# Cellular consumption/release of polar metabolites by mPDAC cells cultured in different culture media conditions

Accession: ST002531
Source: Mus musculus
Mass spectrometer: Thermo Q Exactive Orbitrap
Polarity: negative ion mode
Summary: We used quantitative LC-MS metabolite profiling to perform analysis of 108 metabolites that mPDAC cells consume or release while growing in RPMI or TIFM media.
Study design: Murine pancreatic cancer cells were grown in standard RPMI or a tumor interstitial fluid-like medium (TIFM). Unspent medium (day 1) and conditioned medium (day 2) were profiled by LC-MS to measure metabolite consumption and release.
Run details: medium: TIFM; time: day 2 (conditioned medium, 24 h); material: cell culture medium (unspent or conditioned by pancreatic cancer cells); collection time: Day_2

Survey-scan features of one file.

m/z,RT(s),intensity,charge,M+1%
128.042,435,2.3e5,-,-
224.025,435,1.2e5,-,-
201.115,435,9.9e4,-,-
227.962,435,9.5e4,-,-
243.083,435,3.5e4,-,-
218.006,435,3.4e4,-,-
123.298,435,3.4e4,-,-
128.075,435,3.1e4,-,-
340.974,435,2.5e4,-,-
586.764,435,2.4e4,-,-
230.969,435,2.3e4,-,-
85.199,435,2.3e4,-,-
217.036,435,2.2e4,-,-
98.813,435,2.1e4,-,-
128.692,435,2.0e4,-,-
128.021,436,1.4e5,-,-
297.000,436,1.1e5,-,-
228.971,436,5.7e4,-,-
79.031,436,5.6e4,-,-
159.475,436,5.2e4,-,-
128.019,436,4.9e4,-,-
201.041,436,4.4e4,-,-
133.070,436,4.3e4,-,-
306.016,436,3.9e4,-,-
131.046,436,3.4e4,-,-
159.415,436,2.6e4,-,-
411.497,436,2.5e4,-,-
205.875,436,2.3e4,-,-
115.004,436,2.2e4,-,-
79.106,436,2.1e4,-,-
128.050,438,1.0e5,-,-
196.024,438,8.1e4,-,-
380.981,438,4.3e4,-,-
141.987,438,4.0e4,-,-
196.912,438,2.9e4,-,-
142.918,438,2.6e4,-,-
271.321,438,2.3e4,-,-
366.987,438,2.3e4,-,-
152.924,438,2.1e4,-,-
163.083,439,4.9e4,-,-
80.975,439,3.1e4,-,-
84.991,440,1.5e5,-,-
423.928,440,3.4e4,-,-
115.004,440,2.7e4,-,-
108.008,440,2.6e4,-,-
553.710,440,2.5e4,-,-
178.967,440,2.0e4,-,-
143.917,441,7.3e4,-,-
87.009,441,6.0e4,-,-
256.088,441,5.9e4,-,-
283.080,441,4.3e4,-,-
121.005,441,3.4e4,-,-
142.984,442,3.1e4,-,-
296.943,442,2.5e4,-,-
334.955,442,2.5e4,-,-
361.041,444,1.0e5,-,-
273.885,444,1.0e5,-,-
128.982,444,3.4e4,-,-
200.954,444,2.6e4,-,-
121.030,444,2.3e4,-,-
188.414,444,2.1e4,-,-
88.005,445,1.3e5,-,-
112.987,445,1.1e5,-,-
194.098,445,7.9e4,-,-
219.965,445,5.0e4,-,-
190.957,445,4.4e4,-,-
220.962,445,3.1e4,-,-
351.863,445,2.8e4,-,-
152.979,445,2.8e4,-,-
107.017,445,2.7e4,-,-
208.030,445,2.2e4,-,-
404.889,445,2.1e4,-,-
202.671,445,2.0e4,-,-
149.048,446,2.3e5,-,-
317.998,446,1.3e5,1,23
323.015,446,7.3e4,-,-
151.064,446,6.2e4,-,-
320.014,446,5.5e4,-,-
136.041,446,4.6e4,-,-
244.961,446,3.0e4,-,-
332.862,446,2.9e4,-,-
256.929,446,2.3e4,-,-
130.985,446,2.1e4,-,-
119.036,447,1.7e5,-,-
137.037,447,8.4e4,-,-
126.021,447,6.7e4,-,-
278.932,447,5.0e4,-,-
131.037,447,4.8e4,-,-
326.911,447,3.4e4,-,-
150.964,447,3.1e4,-,-
330.864,447,3.0e4,-,-
395.976,447,2.2e4,-,-
168.974,447,2.1e4,-,-
176.004,448,4.7e4,-,-
189.042,448,3.5e4,-,-
159.060,448,3.2e4,-,-
314.933,448,2.4e4,-,-
150.043,448,2.1e4,-,-
196.102,448,2.0e4,-,-
76.971,450,1.3e5,-,-
313.934,450,1.0e5,-,-
350.864,450,9.3e4,-,-
102.021,450,5.5e4,-,-
362.061,450,4.6e4,-,-
298.959,450,3.7e4,-,-
114.021,450,2.7e4,-,-
182.059,450,2.5e4,-,-
252.095,450,2.4e4,-,-
173.083,451,1.3e5,-,-
254.884,451,1.2e5,-,-
370.872,451,4.4e4,-,-
80.917,451,3.9e4,-,-
414.879,451,3.8e4,1,40
237.952,451,3.6e4,-,-
286.914,451,3.4e4,-,-
179.087,451,2.8e4,-,-
322.012,451,2.2e4,-,-
310.905,452,1.7e5,-,-
124.992,452,8.3e4,-,-
210.933,452,7.2e4,-,-
161.068,452,5.7e4,-,-
292.894,452,5.0e4,-,-
94.978,452,4.9e4,-,-
423.952,452,2.8e4,-,-
243.064,452,2.7e4,-,-
91.031,452,2.0e4,-,-
252.886,453,1.3e5,-,-
192.913,453,9.8e4,-,-
196.905,453,9.0e4,-,-
411.093,453,8.6e4,1,16
135.946,453,6.7e4,-,-
311.904,453,4.6e4,-,-
433.045,453,3.6e4,-,-
335.905,453,2.7e4,-,-
474.847,453,2.6e4,-,-
143.036,453,2.1e4,-,-
154.949,454,2.1e5,-,-
259.078,454,8.1e4,1,25
277.966,454,5.7e4,-,-
234.923,454,4.4e4,-,-
127.949,454,3.7e4,-,-
485.137,454,3.3e4,-,-
115.004,454,2.8e4,-,-
312.902,454,2.7e4,-,-
352.861,454,2.0e4,-,-
336.901,456,9.0e4,1,30
373.006,456,8.9e4,-,-
291.039,456,2.5e4,-,-
365.990,456,2.5e4,-,-
233.976,456,2.3e4,-,-
206.952,456,2.2e4,-,-
199.039,457,1.9e5,-,-
76.971,457,1.7e5,-,-
263.146,457,7.6e4,-,-
233.926,457,7.0e4,-,-
662.395,457,2.2e4,-,-
215.069,457,2.2e4,-,-
380.908,457,2.0e4,-,-
171.068,458,2.6e5,1,9
174.956,458,1.9e5,-,-
166.027,458,1.7e5,-,-
128.073,458,1.6e5,-,-
236.955,458,5.9e4,-,-
75.009,458,5.6e4,-,-
259.132,458,4.0e4,-,-
270.113,458,3.9e4,-,-
197.960,458,3.5e4,-,-
368.017,458,3.4e4,-,-
155.948,458,2.6e4,-,-
339.994,458,2.5e4,-,-
311.954,458,2.5e4,-,-
436.861,458,2.1e4,-,-
162.044,459,1.0e5,-,-
94.978,459,6.3e4,-,-
116.068,459,4.7e4,-,-
212.062,459,3.8e4,-,-
336.010,459,3.2e4,-,-
192.035,459,2.5e4,-,-
103.023,459,2.2e4,-,-
157.027,460,2.3e4,-,-
228.934,462,5.7e4,-,-
320.898,462,4.9e4,-,-
241.107,462,4.8e4,-,-
94.984,462,4.7e4,-,-
249.105,462,4.4e4,-,-
140.920,462,2.4e4,-,-
297.920,462,2.2e4,-,-
195.161,462,2.0e4,-,-
159.068,463,4.4e4,-,-
184.970,463,3.9e4,-,-
637.871,463,2.5e4,-,-
117.070,463,2.2e4,-,-
215.058,463,2.0e4,-,-
76.971,464,1.9e5,-,-
285.088,464,4.3e4,-,-
159.470,464,3.0e4,-,-
204.525,464,2.0e4,-,-
280.071,465,9.3e4,-,-
290.896,465,2.9e4,-,-
185.966,465,2.7e4,-,-
